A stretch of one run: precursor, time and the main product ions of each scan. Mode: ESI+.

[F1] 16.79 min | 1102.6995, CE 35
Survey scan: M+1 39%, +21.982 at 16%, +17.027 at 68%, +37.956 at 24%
Intense [> 30 %]: m/z 665.2585 / 666.3483 / 1084.6384
Moderate [10–30 %]: m/z 485.2266 / 486.1632 / 607.1794 / 647.2070 / 648.2475 / 1043.7532 / 1044.4081
Faint [≤ 10 %]: m/z 339.2575 / 357.2009 / 372.2033 / 391.2143 / 487.0500 / 504.3443 / 505.1753 / 514.4031 / 515.2834 / 608.3109 / 632.1902 / 746.4673 / 835.3693 / 892.2443 / 893.3185 / 971.3997 / 1074.4972

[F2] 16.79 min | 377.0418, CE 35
Intense [> 30 %]: m/z 308.0087 / 308.9698

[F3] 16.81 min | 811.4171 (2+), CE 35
Intense [> 30 %]: m/z 680.0481 / 736.6323
Moderate [10–30 %]: m/z 666.1449 / 680.9275 / 722.5980 / 737.4675 / 788.1295 / 1066.3008 / 1164.4496 / 1165.4774 / 1222.5012
Faint [≤ 10 %]: m/z 308.2285 / 667.0722 / 723.4332 / 727.6756 / 728.4972 / 780.1453 / 788.7748 / 793.3238 / 794.2949 / 994.3102 / 995.4180 / 1065.2799 / 1166.4636 / 1221.4949 / 1223.5212

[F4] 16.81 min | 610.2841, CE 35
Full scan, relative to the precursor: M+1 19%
Intense [> 30 %]: m/z 397.2149 / 448.1524
Moderate [10–30 %]: m/z 195.1460 / 365.2250 / 368.1873 / 398.2269 / 436.1492 / 449.1364 / 577.1870
Faint [≤ 10 %]: m/z 236.1256 / 366.2728 / 578.2029

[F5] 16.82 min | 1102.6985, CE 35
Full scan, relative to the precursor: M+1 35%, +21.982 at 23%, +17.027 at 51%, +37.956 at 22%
Intense [> 30 %]: m/z 486.2704 / 665.2468 / 666.3080 / 1044.3438 / 1084.5636
Moderate [10–30 %]: m/z 485.3094 / 608.2432 / 647.2424 / 648.2637
Faint [≤ 10 %]: m/z 339.2050 / 340.1116 / 357.1425 / 487.1902 / 504.2066 / 505.2634 / 535.9559 / 536.7708 / 580.2018 / 598.3217 / 607.2062 / 619.3721 / 632.4896 / 633.3014 / 874.4713 / 891.5420 / 892.4476 / 893.4000 / 971.3278 / 989.5134 / 1083.8416

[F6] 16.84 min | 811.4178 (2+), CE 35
Intense [> 30 %]: m/z 666.0731 / 680.0485 / 736.2711 / 736.9386
Moderate [10–30 %]: m/z 680.9626 / 722.2943 / 723.0533 / 787.9830 / 793.0427 / 1065.3722 / 1164.4279 / 1165.4136 / 1221.4557 / 1222.4697
Faint [≤ 10 %]: m/z 308.2092 / 421.2770 / 439.1304 / 666.9971 / 727.5515 / 728.3915 / 788.8539 / 793.9960 / 994.2974 / 995.3628 / 1066.3843 / 1136.4282 / 1166.4932 / 1223.5181

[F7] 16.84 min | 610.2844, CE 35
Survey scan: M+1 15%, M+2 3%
Intense [> 30 %]: m/z 397.2202 / 448.1771
Moderate [10–30 %]: m/z 195.1026 / 365.2970 / 368.1629 / 398.2216 / 436.1764 / 449.2234 / 577.2164
Faint [≤ 10 %]: m/z 224.2249 / 236.1463 / 366.3055 / 578.2679

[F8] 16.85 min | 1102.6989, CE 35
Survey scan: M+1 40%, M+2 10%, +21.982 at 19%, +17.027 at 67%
Intense [> 30 %]: m/z 665.1934 / 666.2150 / 1044.5120 / 1084.4641
Moderate [10–30 %]: m/z 485.2005 / 486.1638 / 608.2224 / 647.2983 / 648.3290
Faint [≤ 10 %]: m/z 339.1169 / 391.2389 / 487.1965 / 504.3293 / 505.2405 / 514.2188 / 536.2865 / 598.5079 / 607.0837 / 632.3927 / 746.2533 / 834.3009 / 835.2216 / 874.1903 / 892.2500 / 893.3912 / 971.3524 / 1043.7330 / 1074.4628

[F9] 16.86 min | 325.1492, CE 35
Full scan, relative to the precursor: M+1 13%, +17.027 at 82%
Intense [> 30 %]: m/z 268.1532
Moderate [10–30 %]: m/z 269.1684
Faint [≤ 10 %]: m/z 212.1395

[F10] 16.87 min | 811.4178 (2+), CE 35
Intense [> 30 %]: m/z 680.1443 / 736.6323 / 737.4467
Moderate [10–30 %]: m/z 666.1500 / 680.9522 / 722.7119 / 788.1523 / 1164.4827 / 1165.4551 / 1222.4408
Faint [≤ 10 %]: m/z 421.2581 / 666.8770 / 723.5263 / 727.8503 / 788.8069 / 793.2573 / 794.0957 / 994.5246 / 995.4050 / 1065.3385 / 1066.3776 / 1166.4612 / 1221.5005 / 1223.4293

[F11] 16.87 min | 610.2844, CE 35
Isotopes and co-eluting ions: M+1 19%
Intense [> 30 %]: m/z 397.1602 / 448.1697
Moderate [10–30 %]: m/z 195.1469 / 365.2144 / 368.2122 / 398.2300 / 436.1479 / 449.2433 / 577.1980
Faint [≤ 10 %]: m/z 236.2049 / 366.2321 / 578.2044 / 592.2414

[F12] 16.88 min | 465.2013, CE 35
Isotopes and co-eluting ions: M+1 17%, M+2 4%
Intense [> 30 %]: m/z 447.1194
Moderate [10–30 %]: m/z 219.2154 / 348.1374 / 429.1067
Faint [≤ 10 %]: m/z 201.1746

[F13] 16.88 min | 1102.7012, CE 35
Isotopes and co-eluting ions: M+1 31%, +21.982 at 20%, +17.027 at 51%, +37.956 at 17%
Intense [> 30 %]: m/z 648.2267 / 665.1924 / 666.3070 / 1044.4822 / 1084.5234
Moderate [10–30 %]: m/z 485.3368 / 486.2484 / 608.2012 / 647.1865 / 893.3920 / 989.2418
Faint [≤ 10 %]: m/z 339.1724 / 372.1447 / 391.3822 / 487.2325 / 504.2032 / 505.3082 / 515.3405 / 537.4023 / 607.2450 / 632.2911 / 633.3788 / 745.1862 / 835.1766 / 860.3654 / 892.5281 / 971.2563 / 1043.3646 / 1074.4512

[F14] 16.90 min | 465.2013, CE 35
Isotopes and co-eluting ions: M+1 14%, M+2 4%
Intense [> 30 %]: m/z 447.0996
Moderate [10–30 %]: m/z 219.0963 / 348.2125 / 429.0789
Faint [≤ 10 %]: m/z 201.1276

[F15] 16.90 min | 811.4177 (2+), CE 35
Intense [> 30 %]: m/z 680.0425 / 736.5737
Moderate [10–30 %]: m/z 665.7779 / 666.3936 / 680.9290 / 722.6088 / 737.4500 / 788.0981 / 1164.4365 / 1165.4568
Faint [≤ 10 %]: m/z 723.5678 / 727.6487 / 792.9626 / 794.0078 / 994.4097 / 1065.3394 / 1066.4551 / 1166.4305 / 1221.4637 / 1222.4177

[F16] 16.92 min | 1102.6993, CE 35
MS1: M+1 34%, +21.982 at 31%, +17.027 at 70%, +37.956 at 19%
Intense [> 30 %]: m/z 648.2097 / 665.2475 / 666.2332 / 1044.4033 / 1084.4932
Moderate [10–30 %]: m/z 339.1539 / 486.2946 / 607.2310 / 608.1272 / 647.2397
Faint [≤ 10 %]: m/z 340.2835 / 357.2801 / 391.2061 / 392.2709 / 485.2083 / 487.2019 / 504.2798 / 515.1327 / 537.3225 / 619.4762 / 632.4564 / 746.3359 / 835.3904 / 860.2512 / 874.7943 / 892.3466 / 893.3494 / 971.5500 / 989.3303 / 1074.4580

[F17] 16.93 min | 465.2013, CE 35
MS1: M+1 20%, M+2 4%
Intense [> 30 %]: m/z 447.0940
Moderate [10–30 %]: m/z 219.2482 / 348.1140 / 429.1125
Faint [≤ 10 %]: m/z 201.1387

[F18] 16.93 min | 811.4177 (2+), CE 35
Intense [> 30 %]: m/z 680.0726 / 736.5670
Moderate [10–30 %]: m/z 666.0427 / 681.0227 / 723.0052 / 737.4307 / 788.1243 / 1164.5007 / 1165.4457 / 1221.4926
Faint [≤ 10 %]: m/z 666.9189 / 722.2816 / 727.5287 / 728.3301 / 788.9249 / 793.1085 / 794.0417 / 994.3481 / 1065.4509 / 1066.3917 / 1166.5083 / 1222.5134

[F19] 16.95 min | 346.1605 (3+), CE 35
Intense [> 30 %]: m/z 331.0024 / 469.3030
Moderate [10–30 %]: m/z 446.3386 / 460.3557
Faint [≤ 10 %]: m/z 297.9550 / 307.2453 / 313.3037 / 319.3923 / 324.9158 / 410.8873 / 437.4185

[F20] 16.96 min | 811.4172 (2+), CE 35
Intense [> 30 %]: m/z 680.0384 / 736.5649
Moderate [10–30 %]: m/z 665.8006 / 666.4628 / 680.8888 / 722.6255 / 737.4484 / 788.0844 / 1164.3981 / 1165.4424
Faint [≤ 10 %]: m/z 723.3679 / 727.5030 / 728.2606 / 793.0908 / 793.9801 / 994.3828 / 1065.4120 / 1066.4224 / 1166.4586 / 1221.4919 / 1222.4874

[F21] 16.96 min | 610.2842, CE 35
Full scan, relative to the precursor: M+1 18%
Intense [> 30 %]: m/z 397.1934 / 448.1929
Moderate [10–30 %]: m/z 195.1343 / 365.2197 / 398.2299 / 436.2024 / 449.1998 / 577.2136
Faint [≤ 10 %]: m/z 224.1110 / 236.2116 / 366.1771 / 368.1331 / 578.2049

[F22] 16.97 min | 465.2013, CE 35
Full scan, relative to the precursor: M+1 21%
Intense [> 30 %]: m/z 447.1200
Moderate [10–30 %]: m/z 219.2133 / 348.0721 / 429.0942
Faint [≤ 10 %]: m/z 201.1469

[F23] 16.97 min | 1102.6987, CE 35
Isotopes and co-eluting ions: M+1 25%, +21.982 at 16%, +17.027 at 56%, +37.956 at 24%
Intense [> 30 %]: m/z 648.2693 / 665.1859 / 666.2844 / 1044.2515 / 1084.5756
Moderate [10–30 %]: m/z 485.3727 / 486.2859 / 608.2128 / 647.3069
Faint [≤ 10 %]: m/z 339.0590 / 391.2025 / 487.3274 / 504.1422 / 505.2723 / 536.1048 / 537.2198 / 607.1959 / 632.0197 / 633.3275 / 638.4504 / 834.6069 / 874.4358 / 891.1239 / 892.4753 / 893.3944 / 970.7023 / 971.4333 / 989.3987 / 1074.2883

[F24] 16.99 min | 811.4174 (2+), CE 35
Intense [> 30 %]: m/z 680.0096 / 736.6138
Moderate [10–30 %]: m/z 666.0275 / 680.9294 / 722.5676 / 737.4304 / 788.0667 / 1164.3987 / 1165.4330
Faint [≤ 10 %]: m/z 666.8622 / 723.3592 / 727.7531 / 793.1113 / 793.9598 / 994.2913 / 995.4185 / 1065.3418 / 1066.3938 / 1166.5793 / 1221.4209 / 1222.4233 / 1223.4033

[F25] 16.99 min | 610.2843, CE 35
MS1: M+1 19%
Intense [> 30 %]: m/z 397.1460 / 448.1759
Moderate [10–30 %]: m/z 195.1307 / 365.1986 / 368.1572 / 398.1570 / 436.0667 / 449.1559 / 577.1942
Faint [≤ 10 %]: m/z 174.1949 / 236.1128 / 366.1873 / 437.2200 / 578.2382

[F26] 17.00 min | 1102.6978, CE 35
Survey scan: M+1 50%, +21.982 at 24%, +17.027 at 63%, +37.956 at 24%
Intense [> 30 %]: m/z 665.2061 / 666.2069 / 1044.3580 / 1084.5344
Moderate [10–30 %]: m/z 485.3024 / 486.2006 / 608.3287 / 647.2081 / 648.2048
Faint [≤ 10 %]: m/z 339.2539 / 372.2521 / 391.1210 / 487.1271 / 504.1663 / 514.2737 / 535.8503 / 599.4374 / 607.2343 / 633.1207 / 835.5339 / 891.8440 / 892.5928 / 893.4446 / 971.3888 / 988.7462 / 989.6040 / 1043.3923 / 1074.0363

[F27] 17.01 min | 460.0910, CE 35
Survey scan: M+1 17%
Intense [> 30 %]: m/z 147.0436
Moderate [10–30 %]: m/z 338.9548
Faint [≤ 10 %]: m/z 338.3016

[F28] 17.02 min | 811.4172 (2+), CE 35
Intense [> 30 %]: m/z 679.9602 / 736.5803
Moderate [10–30 %]: m/z 665.9946 / 680.9744 / 723.0424 / 737.4597 / 788.4534 / 1065.3431 / 1164.4791 / 1165.4518 / 1221.4331
Faint [≤ 10 %]: m/z 308.2680 / 666.8823 / 722.2869 / 727.6514 / 728.3812 / 787.7574 / 793.1312 / 793.9783 / 994.3245 / 995.4045 / 1066.3921 / 1166.3751 / 1222.4252

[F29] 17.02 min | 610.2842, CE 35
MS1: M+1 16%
Intense [> 30 %]: m/z 397.1491 / 448.1385
Moderate [10–30 %]: m/z 195.1045 / 365.2040 / 368.1736 / 398.2057 / 436.0867 / 449.1540 / 577.1846
Faint [≤ 10 %]: m/z 174.1693 / 224.1525 / 236.1980 / 366.3291 / 369.2928 / 434.2736 / 578.1866 / 592.2422

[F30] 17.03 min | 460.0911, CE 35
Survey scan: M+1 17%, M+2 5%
Intense [> 30 %]: m/z 147.0678 / 338.7357

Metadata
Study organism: Spinacia oleracea
MS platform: LTQ-FT (Thermo Fisher Scientific)
Sample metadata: tissue: leaf; treatment: no film; cultivar: Nihon; organism: Spinacia oleracea
Accession: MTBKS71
